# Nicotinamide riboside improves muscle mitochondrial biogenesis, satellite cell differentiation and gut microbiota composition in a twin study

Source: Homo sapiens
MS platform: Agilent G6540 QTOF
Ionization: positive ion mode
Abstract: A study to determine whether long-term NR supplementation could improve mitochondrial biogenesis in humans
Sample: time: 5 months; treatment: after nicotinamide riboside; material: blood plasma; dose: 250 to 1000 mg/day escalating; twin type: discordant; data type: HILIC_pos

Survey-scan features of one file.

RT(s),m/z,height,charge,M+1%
98,172.957,4.4e2,-,-
98,58.065,5.1e2,-,-
98,274.166,5.0e2,-,-
98,586.232,4.5e2,-,-
99,155.117,4.3e2,-,-
100,633.256,1.3e3,1,37
100,557.449,5.1e2,-,-
100,227.212,5.0e2,-,-
100,119.088,4.9e2,-,-
100,139.049,4.1e2,-,-
100,336.315,8.4e2,-,-
100,378.325,8.1e2,-,-
100,710.206,5.3e2,1,43
100,148.111,5.0e2,-,-
100,440.386,4.6e2,-,-
101,181.133,6.1e2,-,-
101,312.157,5.9e2,-,-
101,513.416,5.7e2,-,-
101,924.014,4.3e2,-,-
101,210.164,3.9e2,-,-
101,466.330,8.7e2,-,-
101,290.285,6.7e2,-,-
101,143.154,5.4e2,-,-
101,541.455,4.9e2,-,-
101,206.191,4.8e2,-,-
101,140.987,4.5e2,-,-
101,195.185,4.1e2,-,-
101,280.237,4.0e2,-,-
102,777.693,1.1e3,-,-
102,266.223,8.3e2,-,-
102,193.144,4.9e2,-,-
102,319.285,4.3e2,-,-
102,213.150,3.8e2,-,-
103,302.196,1.8e3,-,-
103,182.985,6.0e2,-,-
103,173.079,5.9e2,-,-
103,289.186,5.4e2,-,-
103,132.065,5.1e2,-,-
103,127.086,5.0e2,-,-
103,237.231,4.2e2,-,-
103,267.131,1.7e3,-,-
103,276.196,1.1e3,-,-
103,163.042,5.7e2,-,-
103,193.142,5.5e2,-,-
103,679.503,4.1e2,-,-
104,243.185,1.2e3,2,35
104,346.224,1.1e3,-,-
104,154.073,8.9e2,-,-
104,464.311,6.1e2,-,-
104,707.496,5.0e2,-,-
105,229.198,6.7e2,-,-
105,502.294,2.2e3,-,-
105,664.456,1.3e3,-,-
105,210.160,5.8e2,-,-
105,372.345,4.1e2,-,-
106,633.255,7.1e2,-,-
106,172.097,6.7e2,-,-
106,524.275,6.2e2,-,-
106,688.525,4.8e2,-,-
106,141.101,3.8e2,-,-
106,339.345,1.7e3,-,-
106,189.073,1.6e3,-,-
106,428.337,1.0e3,-,-
106,615.487,7.5e2,-,-
106,322.286,6.9e2,-,-
106,155.128,5.7e2,-,-
106,459.252,5.1e2,-,-
106,136.050,4.9e2,-,-
107,166.073,1.8e3,-,-
107,504.307,8.2e2,-,-
107,513.421,7.4e2,-,-
107,289.292,6.3e2,-,-
107,532.438,4.1e2,-,-
108,482.324,1.8e3,1,40
108,438.299,1.6e3,-,-
108,171.148,6.0e2,-,-
108,538.536,5.7e2,-,-
108,429.339,5.0e2,-,-
108,347.314,4.4e2,-,-
108,440.379,4.3e2,-,-
108,208.135,4.1e2,-,-
108,346.130,4.8e2,-,-
108,137.113,4.4e2,-,-
108,251.157,3.8e2,-,-
108,208.169,3.8e2,-,-
109,380.206,1.2e3,1,28
109,365.345,4.9e2,-,-
109,408.330,4.6e2,-,-
109,708.498,4.4e2,-,-
109,184.984,3.9e2,-,-
109,496.420,2.2e3,-,-
109,480.308,2.1e3,1,22
109,512.334,9.3e2,1,48
109,199.129,8.7e2,-,-
109,195.150,6.8e2,-,-
110,244.192,1.2e3,-,-
110,351.328,6.8e2,-,-
110,585.226,4.1e2,-,-
110,283.175,4.1e2,-,-
111,226.083,1.7e3,-,-
111,127.122,9.4e2,-,-
111,212.142,8.1e2,-,-
111,300.202,7.4e2,-,-
111,354.337,4.4e2,-,-
111,155.117,4.1e2,-,-
112,494.812,1.1e3,-,-
112,168.123,9.0e2,-,-
112,122.053,8.8e2,-,-
112,145.133,6.9e2,-,-
112,180.088,6.8e2,-,-
112,428.384,6.2e2,-,-
112,334.137,5.3e2,-,-
112,510.354,4.0e2,-,-
112,344.208,1.1e3,-,-
112,260.069,9.2e2,-,-
112,157.133,6.9e2,-,-
112,139.051,6.4e2,-,-
112,500.277,5.3e2,-,-
112,710.201,4.9e2,-,-
112,417.239,4.9e2,-,-
112,90.935,4.7e2,-,-
112,126.109,4.6e2,-,-
113,265.115,1.2e3,-,-
114,199.083,5.7e2,-,-
114,385.349,4.7e2,-,-
114,421.352,4.7e2,-,-
114,100.050,1.5e3,-,-
114,143.154,1.4e3,-,-
114,540.365,1.0e3,-,-
114,285.298,8.1e2,-,-
114,199.180,4.6e2,-,-
114,340.352,4.3e2,-,-
114,538.349,4.2e2,-,-
114,136.050,3.9e2,-,-
115,336.313,8.0e2,-,-
115,160.144,6.5e2,-,-
115,364.142,5.3e2,-,-
115,59.060,4.8e2,-,-
115,372.274,4.8e2,-,-
115,288.229,4.7e2,-,-
115,665.460,4.0e2,-,-
115,247.144,3.8e2,-,-
116,454.293,2.2e3,-,-
116,529.313,8.7e2,-,-
116,243.185,6.5e2,-,-
116,382.378,6.1e2,-,-
116,470.811,5.4e2,-,-
116,476.278,5.4e2,-,-
116,807.571,4.6e2,-,-
116,162.127,4.2e2,-,-
116,319.283,4.2e2,-,-
116,537.535,1.3e3,-,-
116,626.301,1.2e3,1,34
116,195.187,8.9e2,-,-
116,257.222,6.9e2,-,-
116,550.289,6.6e2,-,-
116,193.143,6.4e2,-,-
116,272.233,5.9e2,-,-
116,378.324,5.0e2,-,-
116,359.093,3.9e2,-,-
117,530.323,7.5e2,-,-
117,222.113,4.5e2,-,-
117,192.105,2.2e3,-,-
117,337.143,9.9e2,-,-
117,175.079,8.2e2,-,-
117,313.154,7.6e2,-,-
117,141.101,5.2e2,-,-
118,312.158,6.2e2,-,-
118,508.339,5.5e2,-,-
118,484.411,4.2e2,-,-
119,422.347,4.8e2,-,-
119,452.275,4.4e2,-,-
119,218.077,4.0e2,-,-
119,528.306,2.1e3,-,-
119,384.347,1.6e3,-,-
119,235.120,9.6e2,-,-
119,111.092,5.0e2,-,-
119,396.355,4.7e2,-,-
119,289.295,4.4e2,-,-
119,570.254,4.4e2,-,-
120,206.117,1.1e3,-,-
120,391.285,8.8e2,-,-
120,595.166,5.7e2,-,-
120,372.345,4.8e2,-,-
120,761.586,4.6e2,-,-
120,410.343,3.8e2,-,-
120,226.180,9.3e2,-,-
120,316.317,5.5e2,-,-
120,585.470,4.9e2,-,-
120,546.256,4.8e2,-,-
120,288.226,4.4e2,-,-
121,243.205,4.8e2,-,-
121,623.248,4.5e2,-,-
122,156.113,4.4e2,-,-
122,172.956,4.1e2,-,-
122,212.144,1.1e3,-,-
122,534.316,6.0e2,-,-
123,128.071,1.6e3,-,-
123,150.127,4.6e2,-,-
123,708.501,5.6e2,-,-
123,408.182,4.6e2,-,-
123,185.163,4.6e2,-,-
123,59.060,4.5e2,-,-
123,364.144,4.2e2,-,-
123,148.111,3.9e2,-,-
124,243.288,9.0e2,-,-
124,565.566,6.6e2,-,-
124,428.384,5.0e2,-,-
124,157.170,5.0e2,-,-
125,159.150,1.2e3,-,-
125,311.314,1.2e3,-,-
125,180.102,8.3e2,-,-
125,398.372,4.8e2,-,-
125,296.161,4.0e2,-,-
125,551.211,1.5e3,-,-
125,310.164,1.5e3,-,-
125,301.138,1.1e3,-,-
125,644.492,6.7e2,-,-
125,319.288,4.6e2,-,-
125,210.160,4.5e2,-,-
126,336.317,1.1e3,-,-
126,248.092,1.0e3,-,-
126,378.178,7.2e2,-,-
126,115.086,5.2e2,-,-
127,428.379,8.6e2,-,-
127,247.107,7.4e2,-,-
127,672.525,5.0e2,-,-
127,112.050,4.8e2,-,-
127,312.325,1.2e3,-,-
127,148.043,1.0e3,-,-
127,408.331,6.4e2,-,-
127,312.154,5.0e2,-,-
127,236.938,4.8e2,-,-
127,454.376,4.5e2,-,-
127,127.085,4.0e2,-,-
128,126.066,1.8e3,-,-
128,468.309,6.2e2,-,-
128,222.113,6.0e2,-,-
128,347.316,4.9e2,-,-
128,274.166,1.1e3,-,-
128,656.313,9.0e2,-,-
128,166.073,7.4e2,-,-
128,309.299,5.0e2,-,-
128,354.340,4.5e2,-,-
128,120.101,3.9e2,-,-
129,174.124,7.3e2,-,-
129,675.673,5.1e2,-,-
129,214.181,4.9e2,-,-
129,498.403,4.4e2,-,-
129,333.144,3.9e2,-,-
130,538.538,5.2e2,-,-
130,702.537,5.1e2,-,-
130,282.279,8.1e2,-,-
130,256.175,5.1e2,-,-
130,665.460,4.4e2,-,-
131,697.340,1.2e3,-,-
131,358.093,7.4e2,-,-
131,193.142,7.0e2,-,-
131,229.199,6.4e2,-,-
131,186.114,4.3e2,-,-
131,199.181,3.9e2,-,-
131,227.174,1.2e3,-,-
131,144.101,3.8e2,-,-
132,333.300,6.9e2,-,-
132,381.339,6.3e2,-,-
132,109.076,5.9e2,-,-
132,492.249,5.0e2,-,-
132,280.238,4.0e2,-,-
133,129.139,1.3e3,-,-
133,203.064,8.3e2,-,-
133,659.510,4.9e2,-,-
133,272.231,4.9e2,-,-
133,396.355,4.6e2,-,-
133,155.118,5.2e2,-,-
133,224.127,5.2e2,-,-
133,234.098,4.7e2,-,-
133,154.097,4.6e2,-,-
133,150.128,4.4e2,-,-
134,212.144,1.1e3,-,-
134,181.169,5.0e2,-,-
134,659.515,4.0e2,-,-
134,200.139,1.6e3,-,-
134,266.224,6.1e2,-,-
134,153.101,4.1e2,-,-
135,453.347,3.9e2,-,-
136,452.276,1.5e3,-,-
136,271.091,1.2e3,-,-
136,243.135,7.2e2,-,-
136,117.102,4.4e2,-,-
136,688.518,4.3e2,-,-
136,213.136,4.3e2,-,-
136,90.091,7.7e2,-,-
136,223.987,4.5e2,-,-
136,119.089,4.2e2,-,-
137,513.419,7.4e2,-,-
137,156.112,4.0e2,-,-
138,251.183,5.5e2,-,-
138,158.067,5.0e2,-,-
138,346.130,4.4e2,-,-
138,158.962,4.1e2,-,-
138,340.350,4.0e2,-,-
138,363.310,7.0e2,-,-
138,147.055,3.9e2,-,-
139,276.196,1.3e3,-,-
139,244.191,1.3e3,-,-
139,584.473,1.2e3,-,-
139,336.317,9.9e2,-,-
139,114.090,5.1e2,-,-
139,337.321,4.2e2,-,-
139,378.326,6.6e2,-,-
139,510.264,5.4e2,1,50
139,484.305,4.6e2,-,-
139,364.144,4.4e2,-,-
139,675.677,4.3e2,-,-
140,116.082,1.3e3,-,-
140,322.286,7.7e2,-,-
140,391.286,6.5e2,-,-
140,210.161,4.5e2,-,-
141,488.281,1.2e3,-,-
141,425.367,8.1e2,-,-
141,282.277,5.7e2,-,-
141,162.129,5.4e2,-,-
141,334.304,4.9e2,-,-
141,250.144,1.1e3,-,-
141,131.162,4.7e2,-,-
141,187.108,4.4e2,-,-
142,198.159,5.6e2,-,-
142,289.292,4.6e2,-,-
142,168.123,7.3e2,-,-
142,266.105,4.3e2,-,-
142,213.196,4.3e2,-,-
143,604.383,6.7e2,-,-
143,316.321,6.6e2,-,-
144,272.229,4.1e2,-,-
144,571.461,1.0e3,-,-
144,114.091,4.3e2,-,-
144,344.228,3.9e2,-,-
145,317.149,1.8e3,1,20
145,377.329,9.7e2,-,-
145,251.185,6.0e2,-,-
145,195.183,4.6e2,-,-
145,236.937,4.5e2,-,-
145,251.155,4.5e2,-,-
145,290.285,4.2e2,-,-
145,195.123,1.7e3,-,-
145,784.585,6.1e2,-,-
145,557.442,5.6e2,-,-
145,309.300,4.9e2,-,-
145,325.200,4.6e2,-,-
145,337.313,4.1e2,-,-
145,675.675,3.9e2,-,-
145,498.399,3.8e2,-,-
147,243.207,6.0e2,-,-
147,146.117,9.0e2,-,-
147,266.222,7.3e2,-,-
147,672.524,6.5e2,-,-
147,105.042,4.7e2,-,-
148,119.089,5.7e2,-,-
148,199.179,4.2e2,-,-
149,483.408,1.4e3,-,-
149,285.296,8.9e2,-,-
149,326.143,8.2e2,-,-
149,257.222,6.3e2,-,-
149,347.315,4.3e2,-,-
149,202.178,3.8e2,-,-
149,227.173,1.3e3,-,-
149,615.482,6.4e2,-,-
149,145.985,6.0e2,-,-
149,340.353,4.8e2,-,-
149,317.153,4.1e2,-,-
150,226.179,1.0e3,-,-
150,336.313,9.1e2,-,-
150,498.411,4.0e2,-,-
150,688.521,5.4e2,-,-
150,158.117,5.2e2,-,-
150,79.990,4.6e2,-,-
151,707.492,1.0e3,-,-
151,157.133,5.7e2,-,-
151,541.455,5.6e2,-,-
151,89.060,5.6e2,-,-
151,172.097,5.3e2,-,-
151,309.297,4.4e2,-,-
151,372.270,3.9e2,-,-
152,285.300,5.6e2,-,-
152,448.306,5.4e2,-,-
152,466.313,4.6e2,-,-
152,155.117,4.0e2,-,-
152,218.078,4.0e2,-,-
152,336.318,8.1e2,-,-
152,333.144,7.7e2,-,-
152,628.499,6.5e2,-,-
152,213.144,4.2e2,-,-
152,136.051,4.2e2,-,-
153,665.461,4.3e2,-,-
153,260.153,7.5e2,-,-
153,710.205,5.2e2,-,-
153,364.307,5.0e2,-,-
153,222.116,4.7e2,-,-
153,197.128,4.0e2,-,-
154,122.081,1.2e3,-,-
